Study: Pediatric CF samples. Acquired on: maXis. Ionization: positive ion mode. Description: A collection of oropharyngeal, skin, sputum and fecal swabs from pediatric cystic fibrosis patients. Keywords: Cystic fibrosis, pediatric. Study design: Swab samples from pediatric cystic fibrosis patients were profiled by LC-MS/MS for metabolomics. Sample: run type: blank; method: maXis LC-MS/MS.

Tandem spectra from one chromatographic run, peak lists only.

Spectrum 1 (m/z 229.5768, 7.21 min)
mz,intensity
215.021,100
105.034,43
197.010,39
160.990,30
179.001,25
184.003,12
202.017,7
106.039,6
180.007,5
203.060,5

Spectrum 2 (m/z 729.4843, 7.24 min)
mz,intensity
727.456,100
365.135,10
177.112,10
133.085,7

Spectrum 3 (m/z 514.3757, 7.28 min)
mz,intensity
133.086,100
177.109,88
362.128,54
503.140,37
89.061,35
221.137,33
155.099,28
283.177,25
327.197,24
377.211,22
131.070,20
504.137,19
163.079,18
178.114,18
496.393,18
495.383,18
289.162,16
315.288,16
512.312,16
284.178,16
262.149,15
173.079,15
271.256,15
265.167,14
514.373,13
301.111,13
249.243,13
243.148,12
239.148,12
373.229,12
375.195,12

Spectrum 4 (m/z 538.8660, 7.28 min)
mz,intensity
133.085,100
163.074,40
241.214,32
177.113,30
536.328,23
221.138,19
261.110,18
105.033,18
149.060,17
289.159,16
89.061,15
375.195,15
310.113,15
175.093,15
183.208,14
283.169,13
188.103,13
121.067,12
525.280,11
109.100,11
537.342,10
333.186,10
148.095,9
419.209,9
242.073,9
353.219,9
190.065,9
179.179,9
223.168,9
167.085,9
257.125,9
376.692,9
536.375,8

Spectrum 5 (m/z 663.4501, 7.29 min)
mz,intensity
365.134,100
366.139,24
661.448,11
133.086,7
177.110,4

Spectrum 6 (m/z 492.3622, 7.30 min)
mz,intensity
133.086,100
177.111,68
490.805,20
375.199,17
233.079,15
247.208,13
221.138,13
333.192,12
425.326,12
193.154,11
289.161,11
331.170,11
241.214,10
472.301,10
365.137,10
187.145,10
481.254,10
176.132,9
413.299,9
406.758,9
353.212,9
195.117,9
265.156,9
340.657,9
181.121,8
343.084,8
239.151,8
300.684,8
265.095,8
283.167,8
89.062,8

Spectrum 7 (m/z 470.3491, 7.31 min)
mz,intensity
177.111,100
133.085,83
221.139,32
163.075,31
284.179,24
451.353,22
117.092,22
89.057,22
453.316,21
175.093,19
283.171,17
284.098,17
291.158,15
178.110,14
387.206,13
371.235,13
441.795,13
181.160,13
289.164,12
377.229,12
279.199,12
311.202,11
199.117,11
369.244,11
376.190,11
381.190,11

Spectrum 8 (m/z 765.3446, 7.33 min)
mz,intensity
365.134,100
423.197,38
366.137,19
424.200,8

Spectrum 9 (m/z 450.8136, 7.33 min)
mz,intensity
149.060,100
133.085,35
177.110,17
289.161,16
437.231,14
105.032,12
241.213,12
193.085,9
221.137,8
399.274,8
106.036,8
150.065,7
285.066,6
375.206,6
89.060,6
175.096,6
327.124,6
265.180,5
433.194,5
239.066,5
351.186,5
127.073,5
239.148,5
333.186,5
294.091,4
262.120,4
340.226,4

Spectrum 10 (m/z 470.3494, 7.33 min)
mz,intensity
149.059,100
133.086,51
177.112,41
150.063,27
105.033,13
221.135,11
269.070,11
89.057,10
467.263,10
419.221,10
193.084,10
283.173,8
371.237,8
290.723,8
275.150,7
375.195,7
233.073,7
121.065,7
139.121,6
327.126,6
151.084,6
200.083,6
468.384,6
249.051,6
137.095,6
397.230,6
115.079,6

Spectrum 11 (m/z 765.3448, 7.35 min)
mz,intensity
365.135,100
423.198,37
366.140,19
424.202,10

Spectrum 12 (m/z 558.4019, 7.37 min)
mz,intensity
163.075,100
149.058,93
177.111,67
133.086,49
193.085,30
261.109,23
221.139,23
105.031,18
365.154,17
89.061,12
155.068,12
556.334,12
289.163,11
134.094,10
175.097,9
189.109,9
450.304,9
227.130,9
540.420,9
265.160,9
283.172,9
149.094,9
315.284,8
183.210,8
262.109,8
319.220,8
144.078,7
371.235,7
375.198,7
461.262,7
399.264,7
507.267,7
135.105,7
479.236,7
463.252,7
541.329,7

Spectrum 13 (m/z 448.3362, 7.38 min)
mz,intensity
149.059,100
177.112,44
133.083,36
89.055,30
105.034,24
331.173,17
375.200,15
283.176,13
163.077,12
253.202,12
428.274,11
195.078,10
377.218,9
437.237,9
245.154,8
150.066,8
221.127,8
257.073,8
289.221,7
111.119,7
333.181,7
415.270,7
90.068,6
438.244,6
179.112,6
367.267,6
412.359,6
429.325,6
209.056,6
264.120,6

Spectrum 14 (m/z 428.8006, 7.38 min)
mz,intensity
203.104,100
324.327,97
133.085,94
177.110,48
393.352,39
411.365,39
221.144,35
167.086,30
149.057,29
253.190,28
427.273,27
377.214,27
333.182,24
289.165,23
325.333,23
97.042,21
157.104,21
87.045,20
145.103,20
277.088,20
309.269,20
233.085,19
412.361,19
403.203,19
347.260,19
101.022,18
135.118,18
340.209,18
185.099,18
204.105,18
198.149,18
313.108,18

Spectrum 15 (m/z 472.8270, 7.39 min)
mz,intensity
471.141,100
133.084,26
177.112,23
149.060,15
333.189,14
289.167,10
89.059,10
375.197,9
155.102,6
283.175,6
275.150,5
269.067,5
221.136,5
144.075,5
251.048,5
85.103,5
166.089,4
150.057,4
371.209,4
262.116,4

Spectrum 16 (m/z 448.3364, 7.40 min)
mz,intensity
133.086,100
177.112,71
149.058,54
289.158,27
89.054,25
178.113,25
333.194,23
428.274,23
349.180,22
134.088,21
393.349,20
175.093,20
283.096,20
166.094,20
221.145,19
377.218,18
284.133,17
331.176,17
241.216,17
425.252,17
163.073,16
154.101,16
210.115,16
432.092,16
407.060,16
288.210,15
259.173,15
309.192,15
397.249,14
371.211,14
100.124,13
193.088,13
313.162,13
388.205,13

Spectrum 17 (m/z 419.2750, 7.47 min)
mz,intensity
419.274,100
417.213,19
163.074,17
151.002,12
105.033,11
163.052,10
293.135,9
197.005,7
363.190,6
133.087,4
89.061,4
233.035,4
198.011,4
381.195,4
289.160,3
179.047,3
333.179,3
127.038,3
399.286,3
416.197,3
187.023,3
292.127,3
179.026,3
97.065,3
331.222,3
179.004,2
125.074,2
400.199,2
295.075,2
230.107,2
382.203,2
144.072,2
291.156,2
364.179,2
290.206,2
121.100,2

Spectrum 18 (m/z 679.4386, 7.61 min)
mz,intensity
679.438,100
365.134,27
337.102,19
677.446,9
366.141,5
206.103,3
367.147,3
635.406,3
385.176,2
338.103,2
170.078,1
498.385,1
502.371,1
391.788,1
591.380,1

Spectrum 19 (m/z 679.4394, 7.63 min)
mz,intensity
679.438,100
365.135,29
677.448,15
337.104,12
366.139,5
338.107,4
635.396,3
385.176,2
206.101,2
367.140,2
677.360,2
636.410,1

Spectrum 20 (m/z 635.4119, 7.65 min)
mz,intensity
635.412,100
633.423,15
337.101,4
632.444,3
385.178,2
340.214,2
633.685,1
547.343,1
576.430,1
365.145,1
466.218,1
591.371,1
398.274,1
553.260,1
597.205,1
611.382,1
509.320,1
292.223,1
355.285,1
441.225,1
595.741,1
187.114,1
141.067,1
215.165,1
575.710,1
301.137,1
184.088,1
633.293,1
340.107,1
339.110,1
553.174,1
421.291,1
306.852,1
137.134,1
439.254,1
611.086,1

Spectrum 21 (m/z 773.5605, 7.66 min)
mz,intensity
184.072,100
133.086,46
89.061,31
177.110,19
769.490,19
185.075,18
135.100,13
183.209,12
134.088,11
221.134,10
337.202,9
315.293,9
475.551,8
175.095,7
724.483,7
707.496,7
459.222,7
385.176,7
219.127,7
271.259,6
479.332,6
770.978,6
336.184,6
770.508,6
394.669,6
179.119,6
233.075,6
473.150,6
482.273,6
111.122,6
109.108,6
395.365,5
105.032,5
397.384,5
269.131,5
679.424,5

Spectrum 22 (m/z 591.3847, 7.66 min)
mz,intensity
591.384,100
589.398,17
547.341,4
157.099,2
102.054,2
365.139,2
147.078,2
412.341,2
548.346,2
243.133,2
494.370,2
233.082,1
303.096,1
337.120,1
394.391,1
588.373,1
149.051,1
217.163,1
247.235,1
311.251,1
385.173,1
249.031,1
573.391,1
407.187,1
279.004,1
283.025,1
171.109,1
257.058,1
399.049,1
425.191,1
261.185,1
411.356,1
531.439,1
216.181,1
304.202,1
429.783,1

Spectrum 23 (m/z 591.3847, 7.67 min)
mz,intensity
591.385,100
589.393,22
547.344,3
184.078,2
323.162,2
588.406,1
337.098,1
131.084,1
267.218,1
411.366,1
188.086,1
291.244,1
394.356,1
161.096,1
253.187,1
296.193,1
395.373,1
385.181,1
151.109,1
195.032,1
393.339,1
476.111,1
121.072,1
149.059,1
105.030,1
173.046,1
546.340,1
177.109,1
294.161,1
357.227,1
413.218,1
253.105,1
288.698,1
345.315,1
534.799,1
259.087,1

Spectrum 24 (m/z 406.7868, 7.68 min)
mz,intensity
384.267,100
321.118,94
341.073,93
313.150,92
386.756,89
221.139,88
119.086,86
168.031,84
133.086,83
177.127,82
405.231,78
347.215,77
240.122,74
384.740,73
167.102,72
219.012,72
267.059,72
146.092,69
163.094,69
261.108,69
377.220,69
247.104,68
290.177,68
257.236,68
120.089,67
203.181,67
210.063,66
397.159,66
251.077,64
293.139,64
305.142,64
89.023,63
375.201,63
184.074,62
284.201,62

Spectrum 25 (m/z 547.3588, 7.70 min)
mz,intensity
547.360,100
545.364,33
337.106,7
529.366,5
503.325,4
311.253,4
338.103,3
233.081,3
296.190,3
227.091,3
362.231,2
447.265,2
148.123,2
141.993,2
160.118,2
277.085,2
364.160,2
117.090,2
431.185,2
333.059,2
202.054,2
139.115,2
109.096,2
133.090,2
529.433,2
225.099,2
297.135,2
350.714,2
340.216,2
323.046,2
305.148,2
326.125,2
530.358,2
397.166,2
363.151,2
149.091,2

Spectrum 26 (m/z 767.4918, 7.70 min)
mz,intensity
767.493,100
765.510,22
184.075,9
723.444,5
707.494,4
708.499,4
477.249,3
319.230,3
385.177,3
405.663,2
294.246,2
501.245,2
189.127,2
427.157,2
577.387,2
209.111,2
366.130,2
452.184,2
613.349,2
133.088,2
474.336,2
627.859,2
221.090,2
439.255,2
451.962,2
763.538,2
711.424,2
261.129,2
498.377,2
163.110,2
267.112,2
491.181,2
516.936,2
195.131,2
422.793,2
504.332,2

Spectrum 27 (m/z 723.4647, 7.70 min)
mz,intensity
723.464,100
721.507,15
355.274,5
184.076,3
385.182,3
679.436,3
99.078,2
383.174,2
227.122,2
363.187,2
471.349,1
413.251,1
403.175,1
315.152,1
540.754,1
636.399,1
379.348,1
333.301,1
384.206,1
175.071,1
103.057,1
409.308,1
417.301,1
397.225,1
366.242,1
450.245,1
457.214,1
163.081,1
409.198,1
373.345,1
721.727,1
318.245,1
554.332,1
410.240,1
659.415,1
209.114,1

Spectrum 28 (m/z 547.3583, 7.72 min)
mz,intensity
547.361,100
545.362,46
545.396,24
337.103,6
503.324,4
247.128,2
329.197,2
236.130,2
285.174,2
445.182,2
117.091,2
251.059,2
297.169,2
291.220,2
487.355,2
149.060,2
488.386,2
529.368,2
221.210,2
226.951,2
319.144,2
426.195,2
219.812,2
539.297,2
340.225,2
399.160,2
261.109,2
235.018,2

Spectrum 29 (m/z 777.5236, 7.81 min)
mz,intensity
445.231,100
355.281,89
446.235,21
356.285,18
389.171,6

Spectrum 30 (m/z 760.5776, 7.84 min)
mz,intensity
184.072,100
445.231,99
446.236,18
133.084,13
760.576,13
389.169,8
177.113,8
89.060,5

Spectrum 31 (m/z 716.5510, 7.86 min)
mz,intensity
133.085,100
184.071,38
177.117,29
699.530,26
178.115,19
503.296,18
285.277,18
131.070,16
265.165,16
221.139,15
445.240,15
714.710,12
680.428,12
477.220,11
649.190,11
399.296,11
313.156,10
300.812,10
417.262,10
311.201,10
175.103,10
374.243,10
472.323,9
627.356,9
103.037,9
713.482,9
215.124,9
446.229,8
155.176,8
403.168,8
365.181,8
682.351,8
453.271,8
637.455,8
158.997,8
283.182,8

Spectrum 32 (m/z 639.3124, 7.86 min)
mz,intensity
325.196,100
337.103,79
326.201,17
338.107,13
637.412,5
327.204,5
636.415,5
355.215,4
355.283,4
591.372,4

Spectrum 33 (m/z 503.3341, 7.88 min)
mz,intensity
501.375,100
503.333,32
443.330,7
389.272,4

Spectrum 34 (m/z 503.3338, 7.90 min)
mz,intensity
501.375,100
501.342,63
503.336,50
319.136,4
444.341,4
500.371,4
274.189,4
485.322,4

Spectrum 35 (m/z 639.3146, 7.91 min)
mz,intensity
325.197,100
337.104,58
326.202,17
338.107,13
636.421,12
637.416,10
427.357,5

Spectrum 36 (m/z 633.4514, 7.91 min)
mz,intensity
633.452,100
149.059,7
631.414,7
355.279,5
325.197,4
373.222,3
630.250,3
145.081,3
311.257,3
195.131,3
343.219,2
338.122,2
295.153,2
631.229,2
110.074,2
236.159,2
91.062,2
266.187,2
253.110,2
337.200,2
134.083,2
304.218,2
611.129,2
166.100,2
358.887,2
177.113,2
184.075,2
366.138,2
355.211,2
333.876,2
331.180,1
396.367,1
337.136,1
455.362,1
573.229,1
497.308,1

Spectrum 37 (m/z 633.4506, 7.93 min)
mz,intensity
633.451,100
631.420,8
631.249,5
326.203,3
325.192,2
630.243,2
337.104,2
338.109,2
366.146,2
261.107,2
397.269,2
573.403,2
617.405,2
275.241,1
291.220,1
335.210,1
355.157,1
325.255,1
326.112,1
173.050,1
207.138,1
236.110,1
238.147,1
119.051,1
308.132,1
333.173,1
482.360,1
272.995,1
419.053,1
393.206,1
228.113,1
88.049,1
395.153,1
437.265,1
473.327,1
275.205,1

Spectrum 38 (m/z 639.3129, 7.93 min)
mz,intensity
325.198,100
337.104,58
636.415,14
326.203,14
338.110,13
637.414,9
427.352,5
149.059,5
341.173,4

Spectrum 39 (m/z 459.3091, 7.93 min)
mz,intensity
457.348,100
459.306,23
399.307,12
441.328,9
157.097,6
217.196,6
264.267,5
298.693,5
456.345,5
400.302,4
271.063,4

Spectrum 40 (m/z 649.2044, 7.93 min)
mz,intensity
649.204,100
527.166,69
149.060,40
647.415,30
337.102,25
528.171,16
365.134,11
184.072,8
105.033,7
355.274,6
150.060,4
338.102,4
647.665,3
585.421,3
123.082,3
529.185,3
311.248,3
149.094,3
418.804,3
